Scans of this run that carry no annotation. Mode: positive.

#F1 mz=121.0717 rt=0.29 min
121.0712|100
86.9857|7
79.0514|5
107.0288|3

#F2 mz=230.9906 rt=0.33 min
230.9899|100
126.0936|11
170.0917|10
185.1143|9
142.0845|9
171.0276|7
173.0973|7
165.9343|7
189.1241|7
213.1233|7
207.0172|6
164.0725|6
170.0253|6
118.0858|6
128.0698|5
143.1158|5
160.0258|5
171.0088|5
140.0715|5
188.1076|5
212.0963|4
162.9640|4
143.0181|4
187.0850|4
93.0688|3
229.1554|3

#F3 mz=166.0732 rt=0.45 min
166.0732|100
120.0811|23
132.0147|11
125.9824|7
139.0041|7
148.0541|6
84.0525|6
149.0448|5
161.0197|5
131.0686|5
140.0312|5
162.0034|5
123.0444|4
162.9935|3

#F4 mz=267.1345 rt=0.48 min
267.1344|100
136.0607|27
256.9987|9
215.9706|8
157.0849|8
165.0975|8
128.1086|8
205.1225|8
127.0964|7
130.0816|7
202.0173|7
145.0532|6
120.0167|6
169.0168|6
83.0187|5
137.0547|5
182.9832|5
220.1082|5
125.0301|4
196.8668|4
214.9339|4
224.1521|4
206.0821|3

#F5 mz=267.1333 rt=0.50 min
267.1343|100
136.0620|41
84.0829|14
126.0899|11
113.0704|10
84.0516|8
156.1003|8
188.0091|8
96.0407|8
175.0625|8
164.1049|6
139.0420|6
159.9276|6
164.0546|6
130.0532|5
222.0051|5
152.9750|5
200.0021|5
208.0412|5
139.9757|4
220.9897|4
137.0501|4
170.9149|4
163.0447|3
223.0502|3
179.1145|3

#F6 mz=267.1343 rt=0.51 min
267.1354|100
136.0618|38
84.0824|14
130.0864|7
126.0916|5
137.0604|5
153.0651|4
171.0712|4
119.0381|3
122.0275|3
126.0540|3
173.1123|3
206.0882|3
220.0604|3
175.0397|2
128.0964|2
146.0828|2
166.0500|2
113.0644|2
172.0946|2
153.1374|2
189.0072|2
213.0515|2
154.0831|2
162.0220|2
113.9608|2
180.0993|2
183.0009|2

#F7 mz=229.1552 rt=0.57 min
229.1545|100
142.0863|15
116.0764|7
133.0195|6
149.0190|6
168.0603|6
136.9191|6
171.9745|6
113.0413|6
182.0883|6
169.0649|5
110.0576|5
87.0226|5
124.0783|5
165.0539|5
131.9649|5
128.0739|4
186.9610|4
211.1906|4
126.0893|4
171.0494|4
186.9916|4
172.1004|4
150.0561|3
210.0970|3
212.0936|3
193.0372|3
148.8096|3

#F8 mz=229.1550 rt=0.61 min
229.1538|100
142.0862|24
168.0595|13
130.0635|8
188.1010|7
204.9642|7
163.9377|7
176.9804|7
164.1012|6
204.7944|6
212.0866|6
125.0915|6
155.0819|6
189.0105|5
115.0753|5
116.9803|5
126.0858|5
188.0298|5
204.9998|5
181.9563|5
182.9840|5
131.9743|5
207.0170|5
212.8099|4
181.0193|4

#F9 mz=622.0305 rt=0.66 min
622.0283|100
309.9485|15
373.9851|8
393.9654|8
329.9617|7
540.0070|7
247.9305|7
400.9768|7
298.9753|6
243.9374|6
278.9726|6
313.0537|6
418.8369|6
583.9946|6
525.1262|6
392.1099|5
276.9402|5
286.9539|5
307.8654|5
466.9896|5
217.0357|5
324.9565|5
125.9879|5
142.9288|5
191.9577|5
306.8549|5
329.0754|5
521.9573|5

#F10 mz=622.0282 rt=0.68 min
622.0295|100
245.9351|25
289.9420|11
413.9950|10
263.9560|9
343.0817|9
252.9376|8
354.9398|8
509.0622|8
576.1279|8
274.9152|8
373.9697|8
171.9971|7
332.9248|7
391.9674|7
164.9202|7
260.9373|7
288.9380|7
393.9638|7
416.9496|7
412.9683|7
501.0982|7
250.9903|6
331.9475|6
185.9494|6
268.9844|6
273.0055|6
559.0439|6

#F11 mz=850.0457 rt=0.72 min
808.0002|100
850.0419|38
809.0050|15
523.9552|13
339.9510|12
396.8493|8
436.9355|8
669.8210|8
671.7286|8
337.0628|8
436.7564|8
175.9867|7
289.9570|7
842.9528|7
245.9373|7
283.0237|7
552.0165|7
564.8662|7
848.0191|7
359.9412|7
563.9570|7
261.0777|6
297.9404|6
368.0753|6
445.9857|6
618.1074|6
238.8885|6
258.9287|6

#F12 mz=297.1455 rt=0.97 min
297.1478|100
152.0569|49
166.0753|27
140.0709|17
145.1055|14
97.0374|12
126.0968|12
251.1426|11
154.0820|11
255.1324|9
249.0002|9
274.9897|8
181.0195|8
149.0469|8
192.1061|8
96.0795|7
229.9937|7
285.8956|7
270.0167|6
216.0637|6
277.1869|5
126.0562|5

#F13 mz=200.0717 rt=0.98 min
200.0677|100
136.0721|28
176.0133|23
178.9727|23
153.0562|17
139.0880|12
176.9860|11
182.0808|11
83.0217|10
198.0375|10
155.9594|9
182.1571|9
117.9346|8
157.0212|7
157.9988|7
180.9020|7
153.9576|5
140.0679|4

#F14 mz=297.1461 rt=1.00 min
166.0747|100
192.1015|66
278.1641|59
193.1041|57
263.1856|51
139.0613|43
208.0875|43
167.0851|41
83.0196|40
211.1445|37
255.1165|37
146.0295|36
236.1647|36
294.3249|36
136.0461|33
292.8724|31
140.0706|29
210.9955|29
236.0138|29
209.0502|27
150.1113|24
274.9902|23
290.9745|20
294.7361|19

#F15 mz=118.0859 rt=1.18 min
118.0867|100
114.9647|8

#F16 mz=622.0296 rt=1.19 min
622.0267|100
246.9195|13
250.0025|10
480.9313|10
540.0109|9
126.0498|8
345.2421|7
360.9489|7
247.9301|7
450.0007|6
243.9346|6
399.0226|6
548.4708|6
218.9717|6
274.9300|6
221.0026|5
248.9164|5
249.8932|5
319.1150|5
362.0652|5
331.9802|5
354.8943|5
488.9895|5
498.6947|5
531.0347|5
267.9382|5
232.9185|4
362.9716|4

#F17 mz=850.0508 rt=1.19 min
808.0041|100
675.9867|15
155.0428|11
809.0256|11
711.2190|8
677.9908|8
318.8499|8
691.9315|8
756.0536|8
197.0803|7
577.9949|7
304.9189|7
807.7766|7
758.4081|7
788.4560|7
599.8141|6
730.9294|6
672.9614|6
734.7406|6
768.8278|6
773.9957|6
809.3816|6
194.9975|6
231.0129|6
535.9637|6
391.9353|5
656.8452|5
808.9020|5

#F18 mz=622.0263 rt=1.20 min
622.0297|100
540.0117|13
393.9648|12
331.9540|10
245.9326|9
173.0425|8
366.9072|8
289.9514|7
415.9663|6
334.9691|6
502.9122|5
472.0369|5
521.0231|5
163.9461|5
257.0227|5
274.9135|4
619.9974|4
430.4727|4
458.9095|4
142.9367|4
274.9312|4
360.0381|4
607.9817|4
586.8562|4
186.9625|4
254.9250|4
396.9409|4
495.9940|4

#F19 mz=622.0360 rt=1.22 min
622.0334|100
271.9373|15
477.9901|13
244.9153|13
351.9565|9
265.9335|8
333.9600|7
454.8819|7
254.8880|7
146.9996|7
413.9663|7
322.9614|6
415.9864|6
495.0252|6
350.9408|6
494.0133|6
352.9410|5
186.9359|5
346.8380|5
445.8560|5
618.5287|5
280.9470|5
309.9542|5
608.8832|5
285.9408|5
288.9052|5
292.9366|5
438.9822|5

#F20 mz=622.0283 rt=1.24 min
622.0317|100
540.0136|25
399.6932|12
475.9939|12
143.0610|10
545.0219|9
97.0291|9
398.9649|9
556.7225|9
270.0046|8
469.1175|8
283.9051|8
577.9799|8
250.0389|7
270.9454|7
305.9634|7
223.9408|7
245.9351|7
429.9066|7
574.9261|7
155.0135|7
455.9983|7
499.8059|7
563.8684|7
125.0029|6
218.9683|6
370.1029|6
477.9824|6

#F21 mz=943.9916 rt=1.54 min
943.9861|100
625.0454|11
751.1904|10
477.4275|9
481.0573|9
575.0618|9
789.9869|9
202.0473|8
415.0058|8
524.8192|8
885.0416|8
433.4709|8
778.8239|8
885.7690|8
176.0357|7
525.8790|7
194.0187|7
536.0087|7
129.0520|7
133.0522|7
257.9860|7
316.9646|7
480.0269|7
775.8688|7
430.0397|6
558.8335|6
698.9894|6
779.9805|6

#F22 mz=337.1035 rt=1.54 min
337.1083|100
239.0260|25
262.9663|17
224.0182|16
178.0186|16
278.0166|16
290.0109|16
160.0336|12
152.0901|12
162.0617|11
196.9922|10
236.0343|9
286.9341|9
199.0014|9
234.0423|9
331.0758|9
195.0237|8
200.0851|8
256.0350|8
320.0459|8
82.0587|8
242.0568|8
248.9801|8
301.0389|8
249.8763|7
282.9889|7
227.9646|7
151.0955|6

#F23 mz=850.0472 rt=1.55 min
808.0062|100
811.0385|12
675.9873|12
809.0024|11
276.9710|9
194.0184|9
299.9340|9
808.0727|9
671.8741|8
262.9722|7
563.9717|7
522.4183|7
488.3130|6
532.4662|6
810.9391|6
452.8486|6
735.9966|6
806.9317|6
477.8558|6
482.8892|6
611.0402|6
807.9008|6
809.9661|6
847.9710|6
382.9804|5
461.9521|5
566.9201|5
638.0488|5

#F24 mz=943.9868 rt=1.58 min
943.9971|100
517.0008|19
837.9941|17
203.0464|15
516.9446|15
381.0245|13
782.1592|13
299.0591|12
321.9301|12
352.9280|12
637.3406|12
703.0119|12
401.9942|11
159.0974|11
358.9741|11
713.9223|11
387.1290|10
836.9778|10
926.9576|10
298.9527|9
426.1491|9
618.6992|9
722.4773|9
598.9125|9
864.9509|9
883.6741|9
884.9888|9
554.9828|8

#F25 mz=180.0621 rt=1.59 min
180.0639|100
135.0540|98
96.0461|40
163.0499|32
157.9783|29
115.9761|24
95.9739|23
132.1010|22
124.0403|21
147.0247|21
170.9625|20
155.9777|18
108.0433|17
158.9728|17
119.0484|16
158.0065|16
178.0624|14
78.0323|14
85.0655|14
116.9719|13
177.9636|13

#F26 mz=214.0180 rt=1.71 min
134.0580|100
143.9989|20
162.0055|10
147.0908|10
176.0167|10
141.0634|10
192.0567|10
152.0774|9
195.9579|9
84.9593|9
214.0167|9
151.0784|8
204.9761|7
136.0954|5

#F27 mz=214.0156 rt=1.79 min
134.0590|100
214.0187|30
143.9932|30
84.9592|27
125.9852|19
208.9876|11
82.9475|11
86.0947|10
177.1007|9
209.0320|9
120.0801|9
133.0488|9
190.9785|9
131.9275|8

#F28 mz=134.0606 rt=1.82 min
134.0600|100
110.5285|13
124.0438|11

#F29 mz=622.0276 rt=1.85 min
622.0316|100
540.0031|21
476.0058|19
415.4271|14
289.9453|14
194.9236|14
307.9587|13
245.9345|12
567.8526|12
246.9185|12
331.9495|11
415.9655|11
208.9640|10
239.0284|10
298.0373|10
477.9963|10
322.9012|10
350.9427|10
450.9708|10
514.7487|10
242.9252|9
310.0198|9
332.0602|9
333.9512|9
351.9609|9
151.9822|9
165.9477|9
343.0307|9

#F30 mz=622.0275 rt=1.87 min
622.0317|100
413.9567|12
476.0009|9
331.9560|9
245.9399|8
309.9312|8
195.0859|7
504.4726|7
296.8908|6
477.9927|6
276.9716|6
166.0020|6
330.7183|6
182.8737|6
289.9382|6
351.9643|5
404.1479|5
415.9774|5
257.9875|5
319.9708|5
467.0049|5
232.9227|5
332.9658|5
398.9557|5
474.2706|5
290.9291|4
457.9816|4
518.9044|4

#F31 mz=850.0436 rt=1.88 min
807.9995|100
850.0482|34
810.0095|23
809.0109|22
808.9850|20
655.9739|19
675.9872|18
647.9962|14
230.9352|13
186.0496|12
428.8316|12
820.4712|12
559.0483|12
495.9717|11
539.9616|11
436.9431|10
320.9196|10
254.9779|9
194.0150|9
320.9756|9
495.5041|9
675.9423|9
686.9916|9
258.0494|8
724.9272|8
201.0726|8
248.9161|8
785.0286|8

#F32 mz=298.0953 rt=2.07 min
136.0624|100
105.0365|15
175.0919|14
233.0358|13
174.0568|12
240.1909|12
273.9825|12
251.1220|12
179.0696|11
218.0078|11
233.9867|11
272.9029|11
110.0944|10
163.0428|10
218.0907|10
137.0588|9
176.0388|9
200.0189|9
83.0211|8
150.0787|8
212.0626|8
275.1422|8
284.8588|7
228.0430|5

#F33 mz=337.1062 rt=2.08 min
337.1051|100
162.0557|42
203.0291|24
120.0777|17
282.9870|15
189.0054|14
335.2463|14
188.0555|14
281.1498|13
84.9593|13
159.9928|13
276.0434|13
116.9708|12
249.0011|12
189.0699|11
325.0251|10
206.0144|9
225.9777|9
316.0034|9
243.0410|9
232.0020|8
276.0854|8
306.9865|8
254.0425|7
132.0391|6
271.0946|6
198.0410|5

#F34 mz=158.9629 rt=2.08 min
76.0409|100
85.0637|34
144.0829|34
114.9709|22
116.9804|17
156.0526|15
131.9726|14
99.0436|14
113.9662|13
141.9617|13
137.0372|13
150.0064|13
118.9415|12
106.9948|12
132.9282|11
125.9595|10
124.9984|8
128.9445|8

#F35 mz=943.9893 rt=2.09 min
943.9847|100
491.9450|12
805.9955|11
327.0412|10
591.0111|10
874.4656|10
629.8588|10
132.9772|9
273.1537|9
506.9757|9
250.0484|9
251.0089|9
436.9951|9
280.0442|8
539.9808|8
663.0564|8
879.9364|8
941.4825|8
901.9490|8
183.0714|7
257.9761|7
576.9787|7
808.7881|7
659.7353|7
717.9329|7
194.0217|7
303.9937|7
836.9890|6

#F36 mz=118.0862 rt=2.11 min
118.0868|100
115.4971|9

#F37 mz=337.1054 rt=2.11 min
337.1047|100
162.0541|60
305.9925|12
297.0048|11
258.9378|11
319.1026|10
166.0882|10
193.1042|9
127.0502|9
151.0965|8
287.9814|8
216.0500|7
295.0227|7
162.9699|7
240.9218|7
254.0351|7
166.0629|6
173.0508|6
241.0389|6
168.0127|6
172.0409|6
223.9992|6
272.8395|6
331.2192|6
274.1214|5
291.0031|5
324.0207|5
214.9074|5

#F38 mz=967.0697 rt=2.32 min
922.0067|100
923.0216|34
789.9772|17
921.8578|16
657.9662|14
247.9343|11
921.9207|11
224.0260|10
566.9918|9
838.0041|9
921.6351|9
202.0539|9
777.5782|8
245.9385|7
259.9344|7
311.8961|7
906.0168|7
466.9637|6
501.0130|6
904.0551|6
922.9297|6
595.8583|6
156.0193|5
430.5078|5
341.9448|5
583.9474|5
721.0264|5
636.9921|5

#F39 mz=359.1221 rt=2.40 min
180.0655|100
105.0345|48
181.0695|21
162.0635|9
332.0409|9
262.0090|8
272.0490|7
285.9013|7
95.0486|7
138.0553|7
147.0423|7
298.0990|7
283.0291|6
357.1860|6
192.0323|6
323.1674|6
340.9807|6
352.9173|5
210.0370|5
226.9661|5
174.8995|4
181.9868|4
332.0154|4
301.2097|4
333.0191|4
160.0412|4
201.0898|4
231.1499|4

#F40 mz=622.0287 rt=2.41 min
622.0298|100
224.0286|17
383.0957|12
248.9036|11
418.6968|11
434.4964|10
241.0987|10
620.0740|10
387.9084|10
540.1082|10
477.0532|9
559.0261|9
243.9249|8
276.0195|8
540.0172|8
164.9581|8
455.9830|8
461.0968|8
187.9432|7
289.9904|7
421.9536|7
505.1752|7
310.0199|7
469.9737|7
560.9896|7
461.9825|7
592.2990|7
202.0364|6

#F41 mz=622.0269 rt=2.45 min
622.0292|100
331.9560|15
413.9807|13
393.9723|12
616.0995|11
285.9528|11
423.9018|11
620.0980|11
202.0468|11
207.0241|11
351.9777|10
541.0269|9
272.9567|9
447.1127|9
198.0368|9
263.0154|9
416.9697|8
475.9952|8
167.9450|8
425.0615|8
461.2030|8
280.0503|8
390.3519|8
505.9288|8
395.1253|7
436.8835|7
309.9551|7
323.0368|7

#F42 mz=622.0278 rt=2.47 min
622.0258|100
244.0068|12
240.9682|11
127.0389|11
203.0652|11
292.9198|11
246.9226|11
213.9146|10
270.9142|10
455.9880|9
478.9692|9
311.2155|9
393.9656|9
570.0052|9
210.9155|9
224.0266|9
351.9294|9
351.9663|9
534.5100|9
243.9372|8
311.1282|8
352.9409|8
287.9426|8
309.9890|8
392.0378|8
395.9665|8
477.9912|8
540.0067|8

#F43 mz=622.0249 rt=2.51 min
622.0248|100
620.0870|13
446.0571|9
331.9583|8
281.0632|8
127.9883|8
539.9981|8
263.8793|7
580.9285|7
477.9725|7
236.0598|7
440.0506|6
441.0551|6
163.0066|6
188.9565|5
433.9670|5
472.0887|5
540.1316|5
614.6057|5
243.9405|5
422.8233|5
441.9450|5
499.9529|5
517.5162|5
529.9960|5
415.9654|5
269.9350|5
337.1044|5

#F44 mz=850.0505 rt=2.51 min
807.9991|100
850.0613|31
809.0076|30
224.0345|22
420.0504|14
286.0124|14
617.3508|14
675.9832|14
714.0147|14
817.6556|13
365.1457|13
669.0217|13
369.9566|12
701.0891|12
300.9931|12
611.1198|11
234.9752|10
422.9615|10
810.0355|10
268.0484|10
358.0017|9
460.0681|9
563.9641|9
694.0737|9
268.0018|9
381.0996|9
419.0576|9
655.9615|9

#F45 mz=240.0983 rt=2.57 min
180.0641|100
105.0314|45
181.0704|10
115.1279|9
182.0668|8
224.0945|8
171.0052|7
229.0552|7
198.0426|6
121.0648|3

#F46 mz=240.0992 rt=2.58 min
105.0345|100
180.0631|62
181.0722|20
106.0398|13
180.0407|10
98.9897|9
162.0461|6
180.9356|6
195.0417|5
168.9268|5
180.1994|4

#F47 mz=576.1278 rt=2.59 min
415.0815|100
254.0366|79
397.0647|32
192.0334|28
228.0505|23
415.0327|20
210.0412|19
242.0375|15
276.0121|14
232.0533|13
346.1164|12
502.9598|11
185.1065|11
327.0621|11
209.8486|10
425.9912|10
202.0529|10
310.1059|10
215.0535|9
225.0177|9
328.0966|9
479.0387|9
559.9827|9
345.1024|9
416.0784|9
105.0396|9
236.0190|9
340.0846|9

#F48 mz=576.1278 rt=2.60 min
415.0787|100
236.0235|38
416.0832|33
192.0347|30
210.0442|29
254.0369|29
415.1255|27
417.0820|16
396.0371|16
397.0478|16
288.9809|15
397.0800|15
551.0248|14
576.1291|13
375.0633|12
238.0417|11
174.0149|11
398.0772|11
181.0668|10
254.9733|10
276.0371|10
372.1015|10
493.0176|10
228.0483|9
383.0687|9
232.0446|9
300.0295|9
325.0586|8

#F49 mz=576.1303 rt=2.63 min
415.0755|100
327.1027|44
210.0452|39
397.0700|38
416.0920|26
228.0528|23
254.0346|22
192.0345|22
345.1142|16
236.0182|13
337.9416|13
398.0833|12
277.0046|11
273.0457|11
174.0253|11
237.0305|11
393.0464|11
227.9908|10
396.1039|10
105.0341|10
471.0367|10
517.9712|10
190.0396|9
253.8874|9
383.9923|9
305.1356|9
372.0830|9
226.0157|9

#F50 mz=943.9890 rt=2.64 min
943.9883|100
224.0307|17
202.0477|14
453.0262|13
445.9168|7
437.0723|6
676.0400|6
755.0861|5
224.0067|5
507.0425|5
532.0639|5
656.8906|5
866.9465|5
582.9621|5
815.0948|5
833.9283|5
305.0436|4
335.1655|4
457.0200|4
471.0354|4
850.6791|4
864.2574|4
425.1050|4
513.2385|4
616.0612|4
870.9372|4
942.0779|4
353.9895|4

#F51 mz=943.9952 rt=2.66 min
943.9952|100
224.0258|16
425.0742|15
836.1464|12
112.0365|11
543.9785|11
825.0070|11
378.9521|11
620.0911|10
198.8862|9
257.9635|9
857.1284|9
456.9967|9
535.8290|9
354.9616|8
627.0255|8
821.9196|8
850.4778|8
893.6202|8
443.0234|8
313.9261|7
474.9662|7
487.0261|7
520.9158|7
600.4881|7
795.0098|7
882.0182|7
533.0386|7

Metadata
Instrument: maXis
Run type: pooled QC
Title: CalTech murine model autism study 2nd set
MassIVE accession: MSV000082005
